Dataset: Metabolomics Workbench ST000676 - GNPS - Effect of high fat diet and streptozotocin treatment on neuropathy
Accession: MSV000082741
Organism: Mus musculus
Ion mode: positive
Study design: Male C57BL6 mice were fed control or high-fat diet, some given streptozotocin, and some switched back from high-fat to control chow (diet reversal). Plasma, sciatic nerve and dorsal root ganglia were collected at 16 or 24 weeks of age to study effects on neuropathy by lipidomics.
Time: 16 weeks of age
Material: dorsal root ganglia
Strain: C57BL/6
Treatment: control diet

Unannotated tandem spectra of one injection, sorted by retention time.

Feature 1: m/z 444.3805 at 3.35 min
{(59.063,28) | (88.111,2) | (185.121,1) | (267.271,1) | (310.209,13) | (323.207,1) | (324.227,4) | (324.242,2) | (383.982,2) | (384.250,4) | (395.318,2) | (403.264,1) | (409.346,3) | (409.383,2) | (409.403,1) | (427.329,2) | (427.383,2) | (444.380,100)}

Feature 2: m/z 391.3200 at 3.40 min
{(71.087,3) | (113.132,3) | (149.022,100) | (167.033,14) | (261.148,3) | (279.159,9)}

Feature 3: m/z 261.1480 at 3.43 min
{(98.975,100) | (99.975,6) | (140.004,29) | (159.013,15) | (159.029,15) | (220.093,24) | (261.150,39)}

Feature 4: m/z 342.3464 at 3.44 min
{(59.063,16) | (282.316,4) | (284.295,13) | (297.290,2) | (301.142,100) | (324.318,3) | (324.349,3) | (324.377,4) | (325.312,4)}

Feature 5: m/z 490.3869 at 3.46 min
{(83.084,6) | (100.112,100) | (204.980,12) | (245.126,8) | (270.319,13) | (313.277,29) | (391.277,21) | (455.316,20) | (455.346,40) | (472.223,18) | (473.254,6) | (473.286,41) | (473.326,44)}

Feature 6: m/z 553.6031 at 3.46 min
{(184.072,5) | (270.316,100) | (553.609,23)}

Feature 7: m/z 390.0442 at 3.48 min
{(111.095,11) | (123.078,12) | (130.058,12) | (149.024,35) | (189.127,10) | (241.183,10) | (253.221,10) | (281.240,18) | (311.291,45) | (348.982,20) | (349.068,48) | (355.211,20) | (355.284,100) | (372.338,25) | (373.184,12) | (373.254,31) | (373.295,23) | (373.321,56)}

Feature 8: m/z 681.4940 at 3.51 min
{(298.318,3) | (385.360,3) | (397.283,5) | (398.300,3) | (495.270,3) | (496.269,12) | (496.405,4) | (552.338,15) | (607.418,6) | (608.398,28) | (621.390,2) | (663.432,4) | (664.459,100) | (681.496,64)}

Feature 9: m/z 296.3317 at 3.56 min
{(121.028,3) | (149.022,100) | (205.085,18) | (279.159,22) | (296.331,76)}

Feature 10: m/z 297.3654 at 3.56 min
{(57.074,3) | (70.072,2) | (84.087,3) | (97.098,4) | (111.116,2) | (121.027,4) | (122.032,3) | (149.022,100) | (150.025,88) | (205.084,12) | (206.088,21) | (210.154,3) | (255.188,4) | (279.162,3) | (280.162,36)}

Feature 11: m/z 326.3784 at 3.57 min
{(57.072,2) | (58.065,3) | (59.053,1) | (88.116,3) | (155.032,3) | (158.156,3) | (181.005,2) | (240.264,2) | (242.274,1) | (242.288,1) | (255.289,1) | (268.296,20) | (285.173,14) | (285.291,6) | (308.298,1) | (309.145,1) | (309.228,5) | (326.377,100)}

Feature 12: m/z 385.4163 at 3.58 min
{(88.112,100) | (298.312,21) | (385.416,55)}

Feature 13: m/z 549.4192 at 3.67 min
{(89.061,3) | (133.087,4) | (177.111,4) | (204.985,5) | (221.140,2) | (270.315,20) | (271.321,18) | (317.106,12) | (335.109,3) | (377.122,2) | (377.143,2) | (406.252,4) | (414.770,2) | (489.252,34) | (532.380,2) | (540.904,27) | (541.409,2) | (549.418,100)}

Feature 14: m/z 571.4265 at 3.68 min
{(89.060,2) | (133.084,4) | (177.108,3) | (221.140,2) | (243.153,2) | (293.166,1) | (293.217,2) | (301.141,2) | (309.199,2) | (413.267,30) | (413.296,3) | (511.181,1) | (511.220,2) | (554.402,7) | (554.448,3) | (562.920,20) | (569.606,1) | (571.428,100)}

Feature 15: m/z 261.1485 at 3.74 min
{(98.976,100) | (99.980,46) | (121.062,15) | (135.080,69) | (139.999,39) | (141.009,28) | (158.997,38) | (159.032,84) | (160.002,25) | (201.020,38) | (201.059,19)}

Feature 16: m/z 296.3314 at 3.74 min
{(121.029,3) | (149.023,100) | (205.085,18) | (279.158,21) | (296.331,16)}

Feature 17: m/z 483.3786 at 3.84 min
{(59.062,10) | (85.108,2) | (88.111,9) | (88.119,2) | (89.061,5) | (133.085,8) | (177.116,9) | (199.126,5) | (340.201,13) | (349.239,2) | (459.308,8) | (465.251,10) | (466.353,15) | (466.384,5) | (466.424,5) | (474.863,34) | (474.879,8) | (483.380,100)}

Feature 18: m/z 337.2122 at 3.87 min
{(59.062,100) | (279.088,3) | (319.297,2) | (320.291,4) | (320.307,6) | (337.213,83)}

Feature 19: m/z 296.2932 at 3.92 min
{(121.028,3) | (149.023,100) | (205.086,18) | (279.159,19) | (296.296,5)}

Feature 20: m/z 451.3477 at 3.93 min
{(59.062,27) | (60.064,3) | (60.079,1) | (88.116,2) | (135.077,2) | (140.140,2) | (150.028,1) | (173.076,2) | (325.183,2) | (337.259,2) | (375.364,1) | (391.322,2) | (393.367,1) | (415.390,2) | (433.323,1) | (433.402,3) | (434.265,2) | (451.348,100)}

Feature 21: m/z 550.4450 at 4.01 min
{(221.082,5) | (256.264,5) | (272.296,69) | (281.049,2) | (284.333,16) | (295.108,3) | (318.116,2) | (369.126,5) | (490.261,6) | (550.449,100)}

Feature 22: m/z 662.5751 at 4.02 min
{(272.294,100) | (284.331,51) | (285.338,10) | (286.341,2) | (301.147,2) | (378.339,5) | (391.290,4) | (662.576,83)}

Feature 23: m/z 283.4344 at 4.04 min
{(55.055,13) | (84.085,4) | (98.023,4) | (102.971,13) | (114.962,100) | (150.023,16) | (151.027,33) | (152.033,41) | (162.988,11) | (171.022,41) | (227.089,47) | (241.249,21) | (265.101,29) | (265.179,22) | (266.116,14)}

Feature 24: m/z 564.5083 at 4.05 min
{(284.331,65) | (285.334,100) | (286.338,57)}

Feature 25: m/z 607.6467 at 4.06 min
{(184.074,9) | (185.074,2) | (284.333,100) | (285.334,11) | (324.323,5) | (324.337,6) | (328.319,3) | (329.326,3) | (590.432,3) | (590.471,4) | (607.649,28)}

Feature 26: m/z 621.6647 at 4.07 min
{(284.332,100) | (338.342,13) | (621.669,19)}

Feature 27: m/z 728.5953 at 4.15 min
{(133.086,1) | (177.111,1) | (284.332,6) | (285.336,1) | (338.342,14) | (339.290,1) | (341.345,1) | (385.366,1) | (390.278,1) | (391.284,2) | (450.354,1) | (459.284,1) | (587.536,1) | (666.691,1) | (710.566,1) | (711.563,10) | (711.619,1) | (728.592,100)}

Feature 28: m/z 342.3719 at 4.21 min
{(254.282,5) | (301.140,100) | (324.364,11) | (325.310,2) | (342.372,65)}

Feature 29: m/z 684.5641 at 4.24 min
{(133.085,1) | (284.331,9) | (286.342,2) | (294.324,5) | (385.381,2) | (413.268,3) | (415.264,2) | (521.299,6) | (543.343,7) | (543.370,1) | (602.422,16) | (602.463,2) | (624.285,3) | (624.340,2) | (624.401,1) | (667.490,2) | (667.543,14) | (684.566,100)}

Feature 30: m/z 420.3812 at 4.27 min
{(71.087,6) | (127.144,4) | (149.023,15) | (150.025,8) | (167.029,3) | (171.136,6) | (276.183,4) | (294.172,3) | (313.004,15) | (325.041,18) | (343.053,3) | (350.343,94) | (355.075,4) | (367.334,7) | (385.348,10) | (403.239,3) | (403.352,10) | (420.386,100)}

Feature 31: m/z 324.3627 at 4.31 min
{(83.086,2) | (86.098,2) | (149.023,15) | (205.087,8) | (279.158,17) | (282.175,2) | (289.171,2) | (324.362,100)}

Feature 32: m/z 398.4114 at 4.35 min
{(55.057,3) | (59.062,31) | (88.115,9) | (256.271,6) | (268.307,4) | (285.173,3) | (316.186,6) | (338.346,3) | (339.347,5) | (340.358,35) | (357.154,10) | (363.363,11) | (380.335,6) | (380.386,7) | (381.357,9) | (381.375,12) | (381.394,10) | (398.408,100)}

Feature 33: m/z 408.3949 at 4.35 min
{(71.087,4) | (113.131,4) | (149.023,100) | (167.034,15) | (261.146,4) | (279.159,13) | (391.285,77) | (408.392,4)}

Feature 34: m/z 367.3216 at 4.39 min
{(88.113,100) | (89.116,40) | (110.060,5) | (111.063,3) | (263.013,3) | (279.158,2) | (280.102,7) | (322.308,12) | (322.321,3) | (349.328,22)}

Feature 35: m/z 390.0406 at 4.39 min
{(88.114,8) | (95.090,8) | (101.062,12) | (111.045,4) | (147.061,5) | (149.018,25) | (150.030,15) | (349.076,15) | (355.290,39) | (355.298,16) | (372.328,56) | (373.322,100)}

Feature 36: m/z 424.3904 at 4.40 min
{(59.062,78) | (88.115,19) | (145.103,8) | (151.153,24) | (239.141,46) | (239.156,20) | (323.226,71) | (366.378,13) | (368.286,25) | (389.380,26) | (406.377,40) | (406.388,100) | (407.391,67)}

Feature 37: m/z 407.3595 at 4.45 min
{(83.088,5) | (87.055,8) | (110.062,7) | (129.102,17) | (149.024,7) | (207.039,5) | (270.318,7) | (282.324,9) | (284.330,14) | (301.133,8) | (308.319,6) | (322.318,7) | (348.321,68) | (365.230,12) | (389.292,5) | (389.347,7) | (389.389,12) | (407.360,100)}

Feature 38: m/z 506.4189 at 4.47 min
{(59.059,1) | (88.112,49) | (116.081,2) | (116.111,1) | (116.147,4) | (133.105,2) | (270.322,5) | (321.119,4) | (360.320,3) | (377.188,22) | (424.312,3) | (433.247,8) | (433.275,5) | (453.206,4) | (471.292,8) | (489.303,13) | (489.326,13) | (506.419,100)}

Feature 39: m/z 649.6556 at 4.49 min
{(270.312,5) | (284.330,16) | (285.330,2) | (311.313,4) | (312.327,100) | (321.312,4) | (338.340,54) | (352.370,3) | (366.350,3) | (366.377,6) | (562.420,3) | (631.415,2) | (649.660,64)}

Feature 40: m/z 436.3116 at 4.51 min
{(127.146,1) | (149.022,21) | (167.034,2) | (261.155,1) | (279.160,5) | (374.262,3) | (374.285,1) | (376.289,30) | (377.115,1) | (377.143,1) | (391.283,24) | (394.304,2) | (401.347,1) | (419.317,12) | (419.331,3) | (419.349,1) | (419.391,1) | (436.315,100)}

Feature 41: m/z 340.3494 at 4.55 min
{(254.284,100) | (270.282,2) | (270.315,3) | (280.300,8) | (284.294,3) | (298.310,50) | (323.325,2)}

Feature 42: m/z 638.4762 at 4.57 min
{(271.319,3) | (301.141,100) | (301.165,11) | (326.341,60) | (327.345,28) | (360.308,9) | (360.324,3) | (469.323,6) | (495.297,6) | (534.306,6) | (582.094,4) | (582.119,2) | (603.563,7) | (621.312,45) | (638.474,70)}

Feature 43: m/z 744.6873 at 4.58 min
{(270.315,79) | (271.319,100) | (272.321,30) | (326.341,11) | (354.411,78) | (473.323,2) | (629.530,2)}

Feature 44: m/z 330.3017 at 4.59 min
{(58.066,13) | (65.042,3) | (69.069,3) | (91.055,41) | (121.027,2) | (149.022,66) | (205.087,22) | (239.077,6) | (254.284,100) | (295.224,3) | (312.315,7) | (313.143,48) | (313.276,4) | (313.332,64) | (330.300,75)}

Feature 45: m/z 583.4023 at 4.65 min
{(111.091,100) | (270.320,18) | (270.337,13) | (271.316,75) | (272.317,8) | (413.269,6)}

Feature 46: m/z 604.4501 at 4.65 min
{(132.138,36) | (149.021,2) | (279.157,3) | (326.343,100) | (441.311,4) | (587.423,3) | (604.456,67)}

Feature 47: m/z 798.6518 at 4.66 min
{(149.021,6) | (167.030,1) | (184.075,3) | (279.159,1) | (325.364,2) | (326.295,1) | (326.342,55) | (361.197,4) | (391.286,36) | (408.305,1) | (417.253,7) | (417.278,2) | (473.319,19) | (780.527,3) | (780.551,9) | (780.586,3) | (798.656,100)}

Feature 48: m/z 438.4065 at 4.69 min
{(59.062,55) | (88.112,14) | (149.020,13) | (149.028,6) | (196.132,7) | (239.156,7) | (261.040,12) | (298.309,8) | (348.344,27) | (378.120,14) | (378.136,12) | (380.352,28) | (396.376,5) | (397.290,100) | (402.371,19) | (410.406,10) | (420.432,20) | (421.335,49)}

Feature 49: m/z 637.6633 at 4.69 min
{(271.201,4) | (279.102,3) | (312.328,4) | (326.295,4) | (326.339,46) | (326.387,2) | (453.119,5) | (453.135,2) | (509.188,10) | (565.240,13) | (584.471,2) | (602.472,2) | (620.490,23) | (621.314,100)}

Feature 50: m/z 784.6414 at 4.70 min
{(184.074,9) | (361.175,4) | (361.201,21) | (393.292,15) | (394.333,6) | (413.268,8) | (417.260,43) | (473.298,20) | (473.326,100) | (489.332,5) | (595.477,5) | (784.637,66)}

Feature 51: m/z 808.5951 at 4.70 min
{(253.199,2) | (325.248,6) | (335.229,2) | (339.284,2) | (353.250,25) | (371.256,30) | (389.271,23) | (515.302,2) | (533.314,4) | (629.503,9) | (629.520,4) | (755.544,2) | (773.560,100) | (790.546,4) | (791.535,3) | (791.553,4) | (791.587,9) | (808.590,54)}

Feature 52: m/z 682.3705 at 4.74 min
{(454.129,2) | (509.193,3) | (510.184,9) | (565.241,3) | (566.246,7) | (621.319,12) | (622.313,100) | (665.456,3) | (682.371,49)}

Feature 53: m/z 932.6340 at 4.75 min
{(312.325,3) | (312.364,7) | (509.181,5) | (565.267,4) | (621.311,100) | (672.496,4) | (870.331,2) | (872.418,3) | (932.630,80)}

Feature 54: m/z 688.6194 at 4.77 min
{(149.024,19) | (150.024,8) | (270.315,65) | (279.159,6) | (280.159,13) | (281.166,3) | (297.340,5) | (298.311,100) | (298.347,88) | (391.275,20) | (391.294,11) | (392.290,36) | (393.292,21) | (393.314,4) | (410.428,5) | (503.320,15) | (671.514,5) | (688.629,53)}

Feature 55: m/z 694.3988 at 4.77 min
{(74.097,10) | (184.075,3) | (303.151,4) | (354.405,3) | (413.265,6) | (415.272,5) | (416.284,6) | (579.497,3) | (579.537,63) | (694.405,100)}

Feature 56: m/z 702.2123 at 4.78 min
{(184.071,3) | (207.032,4) | (223.059,6) | (265.015,2) | (266.998,7) | (281.055,12) | (297.083,10) | (315.091,5) | (341.018,10) | (355.072,36) | (371.100,48) | (389.122,3) | (429.087,26) | (445.121,34) | (519.116,2) | (667.183,12) | (685.177,6) | (702.219,100)}

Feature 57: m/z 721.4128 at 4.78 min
{(59.062,9) | (101.109,60) | (184.076,24) | (301.136,5) | (313.136,10) | (392.283,29) | (392.293,17) | (442.305,18) | (443.306,43) | (606.579,36) | (661.488,15) | (721.413,100)}

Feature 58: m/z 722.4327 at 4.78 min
{(102.130,12) | (480.412,2) | (621.312,9) | (705.476,5) | (722.433,100)}

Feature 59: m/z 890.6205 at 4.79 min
{(270.316,75) | (505.234,3) | (718.489,4) | (890.608,100)}

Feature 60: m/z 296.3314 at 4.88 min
{(121.028,3) | (149.023,100) | (205.087,17) | (279.158,20) | (296.332,18)}

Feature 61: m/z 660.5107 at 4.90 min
{(184.073,17) | (270.316,100)}

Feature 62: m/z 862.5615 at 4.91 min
{(311.240,2) | (361.270,4) | (362.158,2) | (363.289,99) | (385.275,72) | (585.492,14) | (602.512,3) | (673.530,9) | (827.515,10) | (827.547,7) | (827.573,2) | (845.534,50) | (862.566,100)}

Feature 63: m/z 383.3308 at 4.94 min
{(157.102,1) | (163.153,1) | (299.314,1) | (301.142,31) | (322.986,1) | (338.344,2) | (339.001,1) | (365.325,2) | (366.346,2) | (366.374,1) | (383.332,100)}

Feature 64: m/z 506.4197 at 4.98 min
{(88.113,20) | (264.094,3) | (320.157,4) | (321.150,4) | (375.202,3) | (376.210,15) | (377.198,5) | (377.218,15) | (432.273,4) | (432.293,2) | (433.278,30) | (488.331,5) | (489.338,100) | (506.418,43)}

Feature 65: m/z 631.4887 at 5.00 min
{(59.063,4) | (145.112,1) | (146.983,2) | (300.311,2) | (300.338,6) | (301.138,3) | (301.323,1) | (301.342,4) | (352.384,4) | (385.252,2) | (443.360,10) | (443.399,1) | (468.412,2) | (571.323,4) | (572.402,6) | (573.422,1) | (573.450,3) | (631.484,100)}

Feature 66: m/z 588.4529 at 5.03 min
{(101.106,4) | (102.129,25) | (300.325,2) | (309.290,5) | (310.311,4) | (310.352,23) | (545.363,14) | (588.457,100)}

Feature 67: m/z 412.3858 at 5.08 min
{(57.072,5) | (59.063,13) | (69.070,5) | (97.099,4) | (125.126,4) | (254.279,16) | (282.316,15) | (324.325,12) | (338.342,10) | (354.342,5) | (354.369,12) | (356.392,12) | (359.371,5) | (377.418,4) | (394.383,10) | (394.442,65) | (395.389,87) | (412.380,100)}

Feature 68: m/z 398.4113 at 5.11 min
{(59.063,24) | (88.114,2) | (205.195,4) | (264.254,2) | (282.313,2) | (309.287,6) | (324.319,1) | (338.346,6) | (340.357,4) | (342.344,2) | (366.366,6) | (380.300,1) | (380.377,4) | (381.269,1) | (381.329,5) | (381.348,4) | (381.374,15) | (398.416,100)}

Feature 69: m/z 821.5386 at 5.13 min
{(339.289,93) | (356.387,5) | (384.057,2) | (385.271,67) | (431.242,10) | (649.516,4) | (676.546,2) | (723.545,3) | (785.513,4) | (786.521,3) | (803.501,10) | (803.554,3) | (804.527,6) | (821.542,100)}

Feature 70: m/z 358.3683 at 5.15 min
{(229.040,2) | (254.282,6) | (256.298,16) | (256.967,5) | (272.293,12) | (338.376,5) | (339.377,2) | (340.383,100) | (341.093,36) | (341.357,13)}

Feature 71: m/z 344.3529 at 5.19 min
{(98.983,6) | (152.058,3) | (153.068,4) | (174.990,3) | (215.024,3) | (228.093,5) | (250.997,8) | (251.047,7) | (282.315,9) | (303.140,9) | (314.343,4) | (327.003,14) | (327.077,100) | (327.198,8) | (327.339,8) | (344.352,54)}

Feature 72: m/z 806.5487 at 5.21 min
{(184.073,6) | (262.254,7) | (280.249,2) | (341.284,2) | (528.505,3) | (546.526,10) | (564.523,2) | (603.515,3) | (621.515,3) | (621.541,6) | (661.488,2) | (665.513,3) | (708.574,47) | (719.465,3) | (724.535,3) | (726.530,5) | (726.582,24) | (806.554,100)}

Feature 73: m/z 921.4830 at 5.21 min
{(413.268,3) | (507.216,2) | (643.526,3) | (644.522,3) | (859.435,4) | (861.500,15) | (921.482,100)}

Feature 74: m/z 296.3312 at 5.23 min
{(121.028,4) | (149.023,100) | (205.086,19) | (279.159,23) | (296.331,24)}
